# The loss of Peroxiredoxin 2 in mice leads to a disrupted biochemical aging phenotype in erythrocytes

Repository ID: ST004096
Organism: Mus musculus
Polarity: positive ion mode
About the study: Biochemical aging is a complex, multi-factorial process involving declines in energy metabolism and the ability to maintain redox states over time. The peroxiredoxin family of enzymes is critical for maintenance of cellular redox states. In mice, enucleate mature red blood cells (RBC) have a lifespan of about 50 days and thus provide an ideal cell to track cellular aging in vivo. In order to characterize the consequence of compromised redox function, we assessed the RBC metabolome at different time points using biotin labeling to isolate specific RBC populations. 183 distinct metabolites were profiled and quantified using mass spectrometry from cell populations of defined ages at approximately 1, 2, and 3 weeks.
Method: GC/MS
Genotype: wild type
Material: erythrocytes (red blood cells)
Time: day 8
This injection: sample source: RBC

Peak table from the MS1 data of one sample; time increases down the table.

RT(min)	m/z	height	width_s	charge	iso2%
6.20	174.4	7.3e4	2	-	-
6.20	252.3	7.0e4	1	-	-
6.20	84.2	6.9e4	2	-	-
6.20	53.2	6.8e4	1	-	-
6.20	158.3	1.0e5	1	-	-
6.20	50.4	7.0e4	2	-	-
6.22	56.1	1.5e5	2	-	-
6.22	144.1	1.4e5	2	-	-
6.22	159.3	1.2e5	1	-	-
6.23	127.3	1.3e5	2	-	-
6.23	283.3	7.8e4	2	-	-
6.23	98.0	7.5e4	2	-	-
6.23	100.0	2.1e5	2	-	-
6.23	114.1	9.6e4	1	-	-
6.23	168.7	9.0e4	1	-	-
6.23	169.6	1.6e5	2	-	-
6.23	68.2	6.7e4	2	-	-
6.24	115.3	6.0e4	1	-	-
6.25	131.1	7.3e4	3	-	-
6.26	66.1	8.3e4	1	-	-
6.26	314.4	7.0e4	2	-	-
6.26	78.0	6.5e4	1	-	-
6.27	71.3	7.0e4	2	-	-
6.27	206.3	1.3e5	1	-	-
6.29	282.1	6.4e4	1	-	-
6.29	132.4	6.1e4	1	-	-
6.32	66.1	6.9e4	1	-	-
6.33	209.2	1.0e5	1	-	-
6.33	221.1	6.2e4	2	-	-
6.33	149.2	7.6e4	3	-	-
6.37	146.4	9.8e4	3	-	-
6.39	187.9	6.4e4	4	-	-
6.40	282.0	6.1e4	1	-	-
6.41	266.2	1.1e5	1	-	-
6.41	316.1	1.1e5	1	-	-
6.41	100.1	7.8e4	2	-	-
6.41	315.3	6.3e4	1	-	-
6.42	281.2	1.2e5	2	-	-
6.42	133.1	9.0e4	2	-	-
6.43	141.2	2.1e5	2	-	-
6.43	66.2	9.2e4	4	-	-
6.43	72.2	2.5e5	3	-	-
6.43	145.1	8.1e4	3	-	-
6.43	70.0	6.0e4	4	-	-
6.43	216.3	1.7e5	1	-	-
6.43	74.1	1.6e5	1	-	-
6.43	59.1	1.2e5	1	-	-
6.43	145.8	8.0e4	2	-	-
6.44	300.2	7.1e4	1	-	-
6.44	221.2	6.2e4	1	-	-
6.45	77.9	7.2e4	1	-	-
6.45	58.1	6.5e4	4	-	-
6.45	342.0	1.9e5	1	1	11
6.45	209.2	1.2e5	2	-	-
6.45	429.0	1.1e5	1	1	-
6.45	224.1	9.6e4	1	-	-
6.45	206.3	7.9e4	2	-	-
6.45	56.2	7.6e4	3	-	-
6.46	112.1	1.9e5	2	-	-
6.46	325.0	1.3e5	1	1	24
6.46	188.2	1.1e5	1	-	-
6.46	149.1	9.2e4	2	-	-
6.46	98.2	7.5e4	1	-	-
6.46	96.1	8.0e4	4	-	-
6.46	211.1	7.4e4	1	-	-
6.48	191.1	1.1e5	3	-	-
6.50	145.2	7.3e4	2	-	-
6.50	174.3	6.2e4	1	-	-
6.54	282.3	1.1e5	1	1	17
6.54	209.1	6.8e4	4	-	-
6.55	133.0	1.0e5	2	-	-
6.56	148.1	1.1e5	3	-	-
6.56	96.2	8.1e4	4	-	-
6.57	146.1	9.1e4	3	-	-
6.58	281.2	1.4e5	2	-	-
6.59	191.2	1.2e5	1	-	-
6.59	206.2	8.4e4	3	-	-
6.59	100.1	6.3e4	2	-	-
6.59	209.2	8.1e4	2	-	-
6.59	131.1	6.1e4	6	-	-
6.60	146.6	1.8e5	1	-	-
6.60	260.3	6.2e4	3	-	-
6.62	188.2	9.8e4	2	-	-
6.65	281.2	1.6e5	2	1	-
6.65	282.0	8.4e4	1	-	-
6.65	209.2	8.1e4	2	-	-
6.65	69.3	7.7e4	2	-	-
6.65	285.1	7.0e4	1	-	-
6.65	72.3	2.0e5	3	-	-
6.65	149.0	7.8e4	3	-	-
6.66	299.2	8.8e4	3	-	-
6.67	188.2	9.7e4	2	-	-
6.67	133.1	7.3e4	2	-	-
6.67	189.3	6.8e4	1	-	-
6.67	205.3	6.1e4	1	-	-
6.67	206.2	1.0e5	2	-	-
6.67	96.1	6.4e4	4	-	-
6.69	59.1	6.2e4	4	-	-
6.69	132.7	6.8e4	1	-	-
6.72	76.2	8.6e4	2	-	-
